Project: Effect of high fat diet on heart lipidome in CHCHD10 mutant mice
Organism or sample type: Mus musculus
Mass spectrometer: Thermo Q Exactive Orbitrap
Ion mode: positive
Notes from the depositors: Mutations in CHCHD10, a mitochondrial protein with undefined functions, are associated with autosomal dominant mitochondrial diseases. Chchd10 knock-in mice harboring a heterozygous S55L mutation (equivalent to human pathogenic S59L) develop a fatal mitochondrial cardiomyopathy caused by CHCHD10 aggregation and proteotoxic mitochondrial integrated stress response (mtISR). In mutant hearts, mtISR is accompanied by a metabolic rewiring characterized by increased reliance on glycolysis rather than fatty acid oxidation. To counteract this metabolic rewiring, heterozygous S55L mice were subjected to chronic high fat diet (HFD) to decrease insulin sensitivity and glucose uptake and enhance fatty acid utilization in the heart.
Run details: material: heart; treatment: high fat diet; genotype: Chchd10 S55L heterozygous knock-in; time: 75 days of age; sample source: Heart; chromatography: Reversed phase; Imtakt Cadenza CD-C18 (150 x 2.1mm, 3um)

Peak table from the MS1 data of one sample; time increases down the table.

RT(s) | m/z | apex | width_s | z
1356 | 794.5673 | 4.1e5 | 28 | 1
1356 | 880.7547 | 3.7e5 | 24 | -
1357 | 617.5125 | 2.4e6 | 12 | 1
1357 | 850.4984 | 2.0e6 | 13 | -
1357 | 782.6847 | 1.2e6 | 10 | 1
1357 | 932.7888 | 1.2e6 | 20 | 1
1357 | 1169.7388 | 1.1e6 | 12 | 1
1358 | 337.2733 | 3.0e6 | 22 | 1
1358 | 833.4715 | 2.9e6 | 12 | 1
1358 | 634.5409 | 1.8e6 | 21 | 1
1358 | 851.4837 | 1.0e6 | 10 | 1
1358 | 906.7740 | 9.5e5 | 17 | 1
1358 | 754.6515 | 7.4e5 | 9 | 1
1358 | 395.3516 | 5.2e5 | 7 | -
1358 | 895.7384 | 3.3e5 | 27 | -
1358 | 628.6015 | 3.0e5 | 8 | -
1358 | 659.5610 | 2.5e5 | 7 | -
1359 | 781.4579 | 2.7e6 | 8 | 1
1359 | 1034.8139 | 2.1e6 | 10 | 1
1359 | 636.5552 | 7.4e5 | 36 | -
1359 | 1051.8407 | 6.6e5 | 10 | 1
1359 | 367.3202 | 5.9e5 | 12 | -
1359 | 613.5571 | 5.5e5 | 9 | -
1359 | 759.6342 | 5.2e5 | 27 | -
1359 | 548.5412 | 3.4e5 | 7 | -
1359 | 570.4564 | 2.5e5 | 10 | -
1360 | 815.7018 | 4.2e6 | 16 | -
1360 | 874.7242 | 3.3e6 | 10 | 1
1360 | 633.5809 | 3.0e6 | 9 | 1
1360 | 341.3045 | 2.6e6 | 12 | 1
1360 | 808.7021 | 2.1e6 | 13 | 1
1360 | 787.6662 | 1.6e6 | 39 | -
1360 | 676.6586 | 1.4e6 | 12 | 1
1360 | 813.6831 | 1.2e6 | 22 | -
1360 | 370.4040 | 1.2e6 | 8 | 1
1360 | 900.7399 | 9.8e5 | 10 | 1
1360 | 782.5703 | 5.9e5 | 42 | -
1360 | 473.3981 | 5.5e5 | 5 | -
1360 | 784.5845 | 5.4e5 | 39 | -
1360 | 758.6262 | 5.0e5 | 8 | -
1360 | 982.7837 | 3.7e5 | 6 | 1
1360 | 798.6800 | 3.5e5 | 32 | 1
1360 | 537.5358 | 3.2e5 | 25 | -
1360 | 838.6283 | 3.2e5 | 27 | -
1360 | 941.7990 | 2.7e5 | 8 | -
1360 | 690.6748 | 2.6e5 | 19 | -
1360 | 748.7899 | 2.4e5 | 10 | -
1362 | 649.5182 | 5.4e6 | 26 | 1
1362 | 607.5646 | 5.3e6 | 10 | 1
1362 | 620.7061 | 3.4e6 | 8 | 1
1362 | 720.6496 | 1.8e6 | 9 | 1
1362 | 369.3360 | 1.1e6 | 8 | 1
1362 | 784.6418 | 7.8e5 | 8 | 1
1362 | 658.6469 | 7.3e5 | 9 | 1
1362 | 702.6372 | 6.9e5 | 10 | -
1362 | 686.6144 | 6.2e5 | 8 | -
1363 | 639.6479 | 1.2e6 | 8 | 1
1363 | 682.6698 | 8.4e5 | 13 | 1
1363 | 712.6816 | 6.7e5 | 9 | 1
1363 | 587.5044 | 6.6e5 | 10 | 1
1363 | 651.5904 | 4.9e5 | 10 | 1
1363 | 572.5249 | 4.6e5 | 20 | -
1363 | 1014.7873 | 3.4e5 | 8 | -
1363 | 878.7430 | 2.4e5 | 7 | -
1364 | 609.5813 | 1.8e6 | 9 | 1
1364 | 565.5540 | 1.7e6 | 9 | 1
1364 | 591.5709 | 1.6e6 | 9 | 1
1364 | 583.5666 | 1.3e6 | 9 | 1
1364 | 614.6227 | 1.2e6 | 8 | -
1364 | 615.6255 | 8.5e5 | 6 | -
1364 | 264.2681 | 4.5e5 | 8 | -
1364 | 310.3101 | 4.1e5 | 17 | -
1364 | 869.7224 | 3.5e5 | 9 | -
1364 | 930.7236 | 3.4e5 | 8 | -
1364 | 438.3783 | 2.7e5 | 10 | -
1364 | 830.7224 | 2.5e5 | 7 | -
1364 | 1121.9975 | 2.4e5 | 17 | -
1365 | 696.6131 | 3.7e6 | 8 | 1
1365 | 737.7482 | 2.9e6 | 7 | 1
1365 | 751.7642 | 2.8e6 | 7 | 1
1365 | 694.6808 | 2.1e6 | 8 | 1
1365 | 1010.8138 | 1.3e6 | 9 | 1
1365 | 608.6327 | 1.2e6 | 7 | 1
1365 | 792.5531 | 9.0e5 | 22 | 1
1365 | 672.6260 | 8.5e5 | 7 | 1
1365 | 881.7579 | 8.4e5 | 16 | 1
1365 | 1042.8165 | 6.8e5 | 8 | 1
1365 | 1041.8078 | 4.0e5 | 9 | -
1365 | 1027.8410 | 3.2e5 | 8 | -
1365 | 738.0593 | 3.0e5 | 21 | -
1365 | 864.8732 | 2.7e5 | 10 | -
1365 | 654.6573 | 2.6e5 | 6 | -
1365 | 314.2767 | 2.6e5 | 13 | -
1366 | 1058.8359 | 3.6e6 | 9 | 1
1366 | 722.6282 | 3.5e6 | 9 | 1
1366 | 651.5348 | 1.9e6 | 18 | 1
1366 | 708.6971 | 1.7e6 | 8 | 1
1366 | 723.7321 | 1.3e6 | 8 | 1
1366 | 855.7430 | 8.4e5 | 14 | 1
1366 | 670.5975 | 7.4e5 | 8 | 1
1366 | 661.6110 | 5.6e5 | 7 | 1
1366 | 944.7390 | 5.3e5 | 18 | 1
1366 | 613.5184 | 4.5e5 | 5 | -
1366 | 629.5860 | 4.4e5 | 8 | -
1366 | 383.3303 | 3.9e5 | 25 | -
1366 | 652.6250 | 3.7e5 | 5 | 1
1366 | 548.4747 | 3.5e5 | 12 | -
1366 | 902.8167 | 2.4e5 | 14 | -
1367 | 1032.8206 | 2.0e6 | 8 | 1
1367 | 760.6441 | 1.5e6 | 14 | 1
1367 | 891.7831 | 1.2e6 | 22 | -
1367 | 1128.3146 | 8.8e5 | 7 | 1
1367 | 635.5949 | 8.8e5 | 10 | 1
1367 | 912.7637 | 7.8e5 | 26 | 1
1367 | 865.7662 | 5.1e5 | 20 | -
1367 | 617.5844 | 4.5e5 | 8 | -
1367 | 1030.8177 | 4.2e5 | 19 | -
1367 | 663.9490 | 3.8e5 | 22 | -
1367 | 923.7685 | 3.6e5 | 13 | 1
1367 | 618.5895 | 3.1e5 | 7 | -
1367 | 678.6388 | 3.0e5 | 14 | -
1367 | 742.6148 | 2.7e5 | 9 | -
1367 | 836.6760 | 2.6e5 | 19 | -
1369 | 786.6573 | 1.3e6 | 20 | -
1369 | 872.7071 | 8.6e5 | 7 | -
1369 | 626.6068 | 5.7e5 | 9 | 1
1369 | 1171.7533 | 5.5e5 | 11 | -
1369 | 660.9521 | 3.5e5 | 21 | -
1369 | 739.0547 | 3.0e5 | 16 | -
1369 | 550.4899 | 2.9e5 | 7 | -
1369 | 1084.8505 | 2.9e5 | 12 | 1
1369 | 997.7815 | 2.6e5 | 5 | -
1369 | 600.5887 | 2.6e5 | 9 | -
1369 | 774.5419 | 2.4e5 | 8 | -
1369 | 1077.8559 | 2.4e5 | 5 | -
1370 | 704.6905 | 5.7e5 | 12 | 1
1370 | 797.7041 | 4.2e5 | 14 | -
1370 | 822.7174 | 3.4e5 | 6 | 1
1371 | 835.4862 | 7.6e5 | 15 | 1
1371 | 1028.8006 | 4.2e5 | 12 | 1
1371 | 910.7498 | 4.2e5 | 19 | 1
1371 | 748.6437 | 4.0e5 | 16 | 1
1371 | 1018.8176 | 3.0e5 | 14 | 1
1371 | 384.4196 | 2.8e5 | 6 | -
1371 | 811.6640 | 2.7e5 | 19 | -
1371 | 736.0605 | 2.4e5 | 19 | -
1372 | 860.7327 | 3.7e6 | 12 | 1
1372 | 834.7171 | 2.6e6 | 14 | 1
1372 | 886.7483 | 1.5e6 | 14 | 1
1372 | 934.8042 | 1.0e6 | 30 | 1
1372 | 852.5163 | 4.8e5 | 13 | 1
1372 | 369.3514 | 4.6e5 | 15 | -
1372 | 699.5939 | 4.4e5 | 9 | 1
1372 | 936.7652 | 3.8e5 | 15 | 1
1372 | 671.5758 | 2.9e5 | 5 | -
1372 | 1172.7555 | 2.8e5 | 14 | -
1372 | 861.5019 | 2.5e5 | 11 | -
1373 | 828.6494 | 2.7e6 | 8 | 1
1373 | 682.6340 | 1.1e6 | 9 | 1
1373 | 708.6481 | 5.5e5 | 12 | -
1373 | 759.5730 | 4.1e5 | 39 | -
1373 | 661.9504 | 4.1e5 | 21 | -
1373 | 793.6128 | 3.3e5 | 8 | -
1373 | 656.6167 | 3.3e5 | 9 | -
1373 | 820.8461 | 3.2e5 | 9 | 1
1373 | 647.5965 | 2.4e5 | 7 | -
1374 | 685.6155 | 1.2e6 | 13 | -
1374 | 908.7896 | 8.3e5 | 12 | -
1374 | 812.6166 | 7.1e5 | 22 | -
1374 | 794.6195 | 7.1e5 | 12 | -
1374 | 737.0569 | 4.9e5 | 61 | -
1374 | 867.7838 | 4.2e5 | 16 | -
1374 | 936.9300 | 2.6e5 | 6 | -
1374 | 785.5870 | 2.6e5 | 7 | -
1374 | 746.5646 | 2.5e5 | 13 | -
1374 | 752.5592 | 2.4e5 | 7 | -
1376 | 664.6597 | 3.4e6 | 9 | 1
1376 | 646.6487 | 2.4e6 | 9 | 1
1376 | 696.6853 | 1.2e6 | 9 | 1
1376 | 892.7198 | 1.1e6 | 7 | 1
1376 | 662.9468 | 7.9e5 | 61 | -
1376 | 726.6958 | 5.8e5 | 8 | 1
1376 | 1182.9256 | 4.1e5 | 6 | -
1376 | 730.6686 | 3.8e5 | 7 | -
1377 | 1068.3481 | 5.8e6 | 7 | 1
1377 | 615.5343 | 1.6e6 | 11 | 1
1377 | 919.8141 | 1.5e6 | 16 | -
1377 | 782.6439 | 8.7e5 | 7 | 1
1377 | 883.7728 | 5.6e5 | 14 | -
1377 | 653.5484 | 4.4e5 | 12 | 1
1377 | 944.8269 | 3.6e5 | 12 | 1
1377 | 820.7384 | 3.5e5 | 7 | -
1377 | 637.5582 | 3.4e5 | 33 | -
1377 | 792.7054 | 3.3e5 | 9 | -
1377 | 780.7074 | 3.2e5 | 9 | -
1377 | 806.7220 | 3.1e5 | 6 | 1
1377 | 664.9446 | 3.0e5 | 12 | -
1377 | 709.6519 | 2.8e5 | 13 | -
1377 | 1044.8327 | 2.5e5 | 11 | -
1377 | 910.7985 | 2.5e5 | 11 | -
